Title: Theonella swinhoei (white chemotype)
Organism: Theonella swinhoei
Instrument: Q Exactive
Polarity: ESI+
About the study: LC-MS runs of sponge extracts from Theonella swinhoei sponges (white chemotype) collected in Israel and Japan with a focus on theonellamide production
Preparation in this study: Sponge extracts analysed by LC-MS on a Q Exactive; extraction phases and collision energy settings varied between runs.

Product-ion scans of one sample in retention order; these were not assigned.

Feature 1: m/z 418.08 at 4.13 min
Mass | Abund [%]
174.013 | 100
289.040 | 67
92.106 | 14
305.956 | 13
347.112 | 10
378.659 | 9
290.043 | 9
190.074 | 8
232.801 | 8
208.086 | 8
126.107 | 8
84.039 | 6

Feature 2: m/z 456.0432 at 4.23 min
Mass | Abund [%]
254.008 | 100
222.990 | 55
368.062 | 51
237.005 | 50
253.001 | 28
281.056 | 15
340.035 | 13
280.012 | 11
284.991 | 10
313.020 | 10
309.049 | 10
227.993 | 9
198.953 | 9
310.345 | 8
324.075 | 8
310.053 | 7

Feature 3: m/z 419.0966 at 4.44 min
Mass | Abund [%]
419.097 | 100
168.069 | 29
80.948 | 9
136.061 | 5
186.181 | 4
178.105 | 4
240.905 | 4

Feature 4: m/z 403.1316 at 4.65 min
Mass | Abund [%]
403.131 | 100
345.126 | 12
346.128 | 2
359.141 | 1
301.135 | 1
92.106 | 1
313.137 | 1
200.052 | 1
315.151 | 1
315.265 | 1

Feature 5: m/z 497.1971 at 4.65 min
Mass | Abund [%]
204.086 | 100
138.055 | 99
168.065 | 59
186.076 | 54
126.055 | 50
144.065 | 12
276.108 | 9
139.058 | 7
205.090 | 7
169.069 | 5
187.079 | 5
84.045 | 5
98.060 | 4
127.059 | 3
222.096 | 3

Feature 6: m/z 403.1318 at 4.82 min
Mass | Abund [%]
403.132 | 100
345.126 | 11
81.034 | 4
313.137 | 1
200.052 | 1
346.130 | 1
359.143 | 1
244.078 | 1
313.101 | 1
361.004 | 1
94.888 | 1
379.023 | 1

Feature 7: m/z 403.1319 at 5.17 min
Mass | Abund [%]
403.132 | 100
345.125 | 13
92.106 | 2
346.127 | 2
174.039 | 1
359.138 | 1
70.066 | 1
263.251 | 1
146.871 | 1
77.958 | 1

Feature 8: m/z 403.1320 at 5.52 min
Mass | Abund [%]
403.131 | 100
345.126 | 11
70.066 | 2
346.128 | 1
301.131 | 1
359.142 | 1
273.113 | 1
251.882 | 1
105.992 | 1

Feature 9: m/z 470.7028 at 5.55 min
Mass | Abund [%]
138.055 | 100
173.092 | 72
126.055 | 55
204.086 | 51
302.134 | 42
168.066 | 35
262.139 | 33
186.076 | 25
84.045 | 21
144.065 | 21
239.102 | 16
391.183 | 15
80.948 | 7
128.071 | 7
139.058 | 5
451.053 | 4
184.182 | 4
162.902 | 4
303.139 | 4
103.065 | 3
74.975 | 3
120.903 | 3

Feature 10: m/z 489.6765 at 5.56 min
Mass | Abund [%]
138.055 | 100
204.086 | 62
126.055 | 48
186.076 | 42
168.065 | 38
276.106 | 20
139.058 | 8
222.098 | 7
84.045 | 7
144.065 | 6
432.384 | 5
125.955 | 5
96.045 | 5
157.829 | 5
135.171 | 4
134.072 | 4
98.018 | 4

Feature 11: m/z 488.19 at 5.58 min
Mass | Abund [%]
138.055 | 100
204.086 | 49
126.055 | 38
168.065 | 38
186.076 | 36
276.107 | 35
144.065 | 10
84.045 | 9
139.058 | 8
277.111 | 5
205.090 | 3
96.045 | 3
222.096 | 3
98.060 | 2
136.062 | 2
187.079 | 2
445.153 | 2
169.069 | 2

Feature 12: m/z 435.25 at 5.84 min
Mass | Abund [%]
299.123 | 100
302.091 | 39
358.159 | 21
248.081 | 18
300.126 | 15
136.062 | 13
249.029 | 11
258.102 | 9
187.052 | 9
340.150 | 8
298.139 | 8
205.038 | 8
72.081 | 8
149.023 | 4
70.066 | 4
281.112 | 4
86.097 | 4
303.093 | 4
287.067 | 3
84.081 | 3
206.045 | 2
359.162 | 2
189.008 | 2
308.813 | 2

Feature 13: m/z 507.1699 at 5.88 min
Mass | Abund [%]
265.079 | 100
149.032 | 20
266.083 | 14
72.081 | 2

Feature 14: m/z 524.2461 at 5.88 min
Mass | Abund [%]
204.086 | 100
186.076 | 56
138.055 | 46
168.065 | 45
126.055 | 12
205.090 | 7
144.065 | 6
276.106 | 4
187.079 | 3
139.058 | 3
485.355 | 2

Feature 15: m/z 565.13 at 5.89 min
Mass | Abund [%]
80.948 | 100
287.061 | 81
265.079 | 17
288.064 | 9
87.977 | 3
127.051 | 3
70.066 | 2
154.106 | 2

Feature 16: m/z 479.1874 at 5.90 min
Mass | Abund [%]
138.055 | 100
204.086 | 70
168.065 | 62
186.076 | 59
126.055 | 23
144.065 | 18
139.058 | 7
205.090 | 5
169.069 | 4
187.079 | 4
98.061 | 3
276.107 | 3

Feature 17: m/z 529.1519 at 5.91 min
Mass | Abund [%]
287.061 | 100
87.978 | 13
288.063 | 10
92.107 | 5
129.103 | 4
86.097 | 3
404.220 | 3
70.066 | 2
98.026 | 2

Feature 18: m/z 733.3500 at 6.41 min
Mass | Abund [%]
167.092 | 100
639.272 | 72
714.335 | 58
556.236 | 41
640.282 | 30
348.155 | 27
420.198 | 25
715.336 | 24
405.175 | 20
264.145 | 20
360.177 | 10
697.257 | 8
499.218 | 8
539.219 | 8
594.255 | 7
168.096 | 7
509.447 | 7
527.211 | 6
505.099 | 6
556.430 | 6
170.075 | 5
229.947 | 5
176.815 | 5

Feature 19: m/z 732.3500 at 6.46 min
Mass | Abund [%]
639.276 | 100
167.093 | 76
714.335 | 55
556.241 | 50
348.155 | 26
405.175 | 23
420.199 | 19
715.337 | 18
539.218 | 18
264.145 | 10
527.213 | 8
538.227 | 8
602.246 | 7
340.369 | 5
672.519 | 5
550.242 | 5
532.191 | 5
325.134 | 5
185.092 | 5
211.987 | 5
236.200 | 4
141.101 | 4

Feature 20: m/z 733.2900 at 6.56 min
Mass | Abund [%]
639.277 | 100
167.093 | 90
556.241 | 46
714.336 | 39
640.282 | 35
348.155 | 33
733.283 | 32
405.177 | 24
715.352 | 23
538.226 | 19
557.241 | 16
499.218 | 16
420.198 | 15
264.146 | 14
539.215 | 14
527.215 | 11
594.256 | 9
360.178 | 8
602.247 | 7
584.236 | 7
168.096 | 4
120.081 | 4
421.201 | 3
349.159 | 3
361.181 | 3
566.222 | 3
406.182 | 3
521.208 | 3

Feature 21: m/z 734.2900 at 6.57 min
Mass | Abund [%]
639.277 | 100
640.279 | 47
167.093 | 46
556.241 | 45
348.156 | 40
405.175 | 23
557.243 | 23
538.230 | 23
715.344 | 22
539.216 | 22
734.283 | 18
527.210 | 14
641.280 | 12
499.217 | 11
349.158 | 11
168.096 | 6
528.217 | 6
406.178 | 6
594.256 | 5
500.218 | 5
558.251 | 5
716.350 | 4
264.144 | 4
540.217 | 4
420.199 | 4
602.242 | 4
521.196 | 4
330.142 | 4

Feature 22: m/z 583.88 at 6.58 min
Mass | Abund [%]
514.240 | 100
515.242 | 70
532.254 | 25
516.242 | 24
533.252 | 21
86.097 | 18
129.102 | 15
550.258 | 8
216.123 | 7
583.872 | 6
515.314 | 5
84.081 | 5
110.071 | 5
398.736 | 5
503.226 | 4
120.081 | 4
582.320 | 4
101.071 | 4
502.246 | 4
102.091 | 4
275.753 | 4
476.318 | 4
337.357 | 3
385.407 | 3
187.107 | 3
84.045 | 3
364.849 | 3
201.088 | 3

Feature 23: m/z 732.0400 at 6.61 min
Mass | Abund [%]
167.092 | 100
714.334 | 72
715.340 | 26
360.177 | 21
264.146 | 19
550.237 | 14
639.282 | 14
420.196 | 7
292.133 | 3
556.238 | 3
120.081 | 3
168.096 | 2
659.599 | 2
560.572 | 2
273.817 | 2
706.468 | 2

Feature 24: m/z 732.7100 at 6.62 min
Mass | Abund [%]
167.092 | 100
714.334 | 61
715.338 | 33
360.177 | 19
264.144 | 16
550.240 | 11
168.096 | 7
639.277 | 6
551.244 | 6
420.197 | 6
120.081 | 3
195.076 | 2
556.238 | 2

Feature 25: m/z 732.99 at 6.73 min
Mass | Abund [%]
167.093 | 100
714.335 | 59
715.340 | 27
360.178 | 15
264.145 | 15
550.241 | 9
420.198 | 9
168.096 | 8
129.102 | 3
716.340 | 3
195.076 | 3
292.133 | 2

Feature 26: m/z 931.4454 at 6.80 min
Mass | Abund [%]
244.128 | 100
670.339 | 62
204.087 | 35
186.076 | 34
138.055 | 22
583.307 | 20
144.065 | 20
147.076 | 17
755.764 | 15
793.442 | 15
716.510 | 11
539.417 | 10
434.829 | 9
365.352 | 9
164.009 | 8
143.091 | 7
161.938 | 6
142.012 | 5

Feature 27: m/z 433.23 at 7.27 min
Mass | Abund [%]
133.086 | 100
89.060 | 94
177.112 | 36
415.253 | 18
134.089 | 8
302.092 | 8
90.063 | 6
178.115 | 5
221.139 | 5
416.257 | 5
70.066 | 5
87.045 | 4
248.081 | 4
131.070 | 4
107.071 | 4
86.097 | 4
371.226 | 3
327.200 | 3
249.029 | 3
283.175 | 3
72.081 | 3
258.103 | 2
187.053 | 2
239.149 | 2

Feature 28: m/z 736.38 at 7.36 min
Mass | Abund [%]
704.352 | 100
736.383 | 59
705.353 | 41
686.335 | 6
687.331 | 5
129.102 | 5
215.139 | 4
120.081 | 4
115.145 | 4
464.934 | 4
669.307 | 4
123.024 | 3
116.996 | 3

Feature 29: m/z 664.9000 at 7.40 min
Mass | Abund [%]
328.184 | 100
185.098 | 85
214.005 | 68
212.007 | 56
186.106 | 28
580.880 | 28
329.188 | 24
269.110 | 22
575.875 | 22
574.882 | 21
147.092 | 19
581.216 | 18
575.212 | 17
581.544 | 16
569.538 | 15
572.539 | 15
340.182 | 9
575.540 | 9
580.214 | 8
584.868 | 8
574.545 | 8
568.538 | 7
586.222 | 7
557.188 | 7
184.091 | 7
560.202 | 7
563.533 | 6
569.201 | 6

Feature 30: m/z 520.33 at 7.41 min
Mass | Abund [%]
89.060 | 100
133.086 | 100
177.112 | 33
86.097 | 26
120.081 | 12
84.081 | 11
129.102 | 7
503.307 | 7
87.045 | 6
134.089 | 6
72.081 | 4
185.097 | 4
504.308 | 4
216.123 | 3
358.168 | 3
439.677 | 3
229.206 | 3
173.126 | 3
224.857 | 3
144.816 | 3
256.233 | 3
175.097 | 3
82.923 | 3
193.983 | 3
132.102 | 3
150.049 | 3

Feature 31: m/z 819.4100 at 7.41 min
Mass | Abund [%]
819.413 | 100
802.411 | 12
473.805 | 3
683.390 | 3
602.664 | 3
293.160 | 2
292.083 | 2
254.295 | 2
199.989 | 2
147.076 | 2

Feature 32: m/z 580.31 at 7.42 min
Mass | Abund [%]
530.271 | 100
531.273 | 35
548.282 | 26
503.261 | 11
549.286 | 9
502.279 | 4
310.150 | 4
501.244 | 4
504.261 | 4
486.235 | 3
519.256 | 3
337.186 | 3
336.131 | 3
491.266 | 2
532.257 | 2
520.284 | 2
365.180 | 2
485.249 | 2

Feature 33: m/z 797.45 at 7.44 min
Mass | Abund [%]
471.253 | 100
325.186 | 32
472.260 | 29
212.103 | 28
651.378 | 12
260.161 | 9
521.272 | 8
538.304 | 7
114.055 | 3

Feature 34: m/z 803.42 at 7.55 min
Mass | Abund [%]
803.415 | 100
129.102 | 4
585.745 | 3
120.081 | 3
370.799 | 3
259.021 | 3
126.966 | 2

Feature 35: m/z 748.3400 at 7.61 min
Mass | Abund [%]
732.346 | 100
748.338 | 26
295.118 | 23
267.123 | 23
712.317 | 17
730.325 | 10
129.102 | 9
713.314 | 8
731.340 | 5
140.081 | 4
713.427 | 3
120.081 | 3
714.337 | 3
588.260 | 3
418.206 | 3
166.061 | 3
417.703 | 3
589.258 | 2
161.802 | 2
225.887 | 2
194.152 | 2
214.997 | 2
285.133 | 2
112.844 | 2

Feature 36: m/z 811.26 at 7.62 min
Mass | Abund [%]
120.081 | 100
754.326 | 74
214.005 | 65
755.332 | 56
690.212 | 52
756.334 | 46
212.006 | 42
698.724 | 34
689.718 | 32
707.232 | 32
698.223 | 29
676.197 | 20
703.712 | 15
680.709 | 14
661.707 | 14
690.720 | 14
694.708 | 13
561.213 | 13
161.092 | 12
712.715 | 12
681.207 | 12
694.205 | 12
666.715 | 11
560.214 | 11
707.736 | 11
737.329 | 11
207.113 | 11
688.718 | 11

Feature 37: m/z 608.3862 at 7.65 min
Mass | Abund [%]
89.060 | 100
133.086 | 68
177.112 | 18
87.044 | 14
86.097 | 6
70.066 | 5
134.089 | 5
90.064 | 4
92.100 | 3

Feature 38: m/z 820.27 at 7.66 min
Mass | Abund [%]
803.415 | 100
802.416 | 17
120.081 | 15
698.724 | 10
214.005 | 9
818.431 | 8
212.007 | 8
690.212 | 7
788.400 | 7
689.224 | 5
698.227 | 4
689.711 | 4
676.211 | 4
712.225 | 3
688.703 | 3
789.400 | 3
697.717 | 3
658.708 | 3
786.394 | 2
207.112 | 2
680.209 | 2

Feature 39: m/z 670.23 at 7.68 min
Mass | Abund [%]
627.383 | 100
186.106 | 84
214.005 | 47
212.008 | 44
185.099 | 35
580.543 | 30
184.091 | 28
574.873 | 13
568.865 | 13
580.215 | 12
240.102 | 12
230.096 | 11
586.549 | 11
186.091 | 11
580.878 | 10
427.352 | 10
434.185 | 9
187.109 | 9
586.878 | 9
586.212 | 9
343.357 | 8
180.120 | 6
166.050 | 6

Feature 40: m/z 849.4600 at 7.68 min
Mass | Abund [%]
849.456 | 100
831.445 | 95
832.448 | 45
818.418 | 7
817.432 | 5
833.423 | 3

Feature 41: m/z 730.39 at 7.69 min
Mass | Abund [%]
730.389 | 100
698.361 | 95
699.364 | 41
712.314 | 13
681.341 | 8
680.353 | 6
713.327 | 4
139.097 | 3
120.081 | 2
110.071 | 2
267.122 | 2
638.010 | 2

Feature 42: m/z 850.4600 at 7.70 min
Mass | Abund [%]
831.446 | 100
833.429 | 81
850.455 | 74
832.448 | 68
819.413 | 11
818.421 | 6
434.240 | 5
530.269 | 4
548.284 | 3
815.418 | 2
814.421 | 2
687.344 | 2

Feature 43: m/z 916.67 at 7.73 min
Mass | Abund [%]
496.101 | 100
494.102 | 76
265.981 | 74
267.978 | 62
285.005 | 47
283.007 | 38
342.026 | 37
341.143 | 31
340.029 | 27
238.999 | 25
212.103 | 22
495.105 | 19
497.105 | 17
237.002 | 17
226.118 | 17
879.650 | 14
223.970 | 13
873.646 | 12
916.678 | 12
268.128 | 12
597.148 | 11
399.047 | 11
225.968 | 7
268.982 | 7

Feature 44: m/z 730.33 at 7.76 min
Mass | Abund [%]
712.318 | 100
267.123 | 66
295.118 | 56
698.359 | 55
713.321 | 47
139.097 | 27
518.252 | 25
699.361 | 21
166.061 | 19
684.321 | 17
268.126 | 12
296.121 | 11
211.118 | 10
685.330 | 5
546.233 | 5
129.102 | 5
120.081 | 4
284.150 | 4
615.261 | 4
167.093 | 4
501.224 | 3
680.352 | 3
110.071 | 3
170.910 | 3
324.026 | 3
524.478 | 2
355.173 | 2
151.087 | 2

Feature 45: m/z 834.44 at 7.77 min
Mass | Abund [%]
817.430 | 100
834.436 | 45
803.414 | 39
816.432 | 9
802.416 | 5
548.283 | 3
534.267 | 3
434.240 | 3
800.407 | 3

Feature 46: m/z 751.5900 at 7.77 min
Mass | Abund [%]
732.345 | 100
733.348 | 71
734.351 | 22
715.329 | 7
714.335 | 6
716.323 | 3

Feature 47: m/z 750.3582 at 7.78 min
Mass | Abund [%]
732.344 | 100
733.347 | 41
750.355 | 11
70.066 | 8
714.333 | 7
715.321 | 6
697.310 | 2
212.138 | 2
86.097 | 2
92.107 | 2

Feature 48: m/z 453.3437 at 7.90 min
Mass | Abund [%]
453.343 | 100
435.332 | 48
436.335 | 15
209.164 | 9
336.227 | 9
210.149 | 8
226.191 | 5
100.112 | 4
326.280 | 2
337.231 | 2
89.060 | 2
228.159 | 1
417.323 | 1
211.152 | 1

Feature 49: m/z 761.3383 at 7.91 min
Mass | Abund [%]
746.999 | 100
761.336 | 92
755.992 | 87
752.344 | 74
749.993 | 68
755.662 | 68
730.332 | 66
212.103 | 60
756.328 | 59
746.665 | 59
213.086 | 57
752.007 | 53
185.092 | 52
747.341 | 49
756.671 | 46
752.670 | 46
707.320 | 28
195.076 | 28
685.302 | 26
684.650 | 26

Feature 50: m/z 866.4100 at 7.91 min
Mass | Abund [%]
833.425 | 100
834.427 | 63
835.431 | 16
857.398 | 15
857.904 | 15
847.439 | 13
848.433 | 12
841.885 | 12
858.399 | 10
841.387 | 10
842.394 | 10
243.170 | 8
849.402 | 6
848.895 | 6
851.385 | 4
816.400 | 4
850.394 | 3
514.241 | 3
671.314 | 2

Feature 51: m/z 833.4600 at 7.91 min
Mass | Abund [%]
816.430 | 100
817.427 | 32
802.419 | 26
831.441 | 12
815.409 | 11
803.418 | 9
751.233 | 9
798.396 | 8
548.286 | 8
514.239 | 7
753.203 | 6
532.256 | 6
595.875 | 6
451.068 | 6
479.262 | 5
448.245 | 5
334.913 | 5
324.758 | 5
388.104 | 5
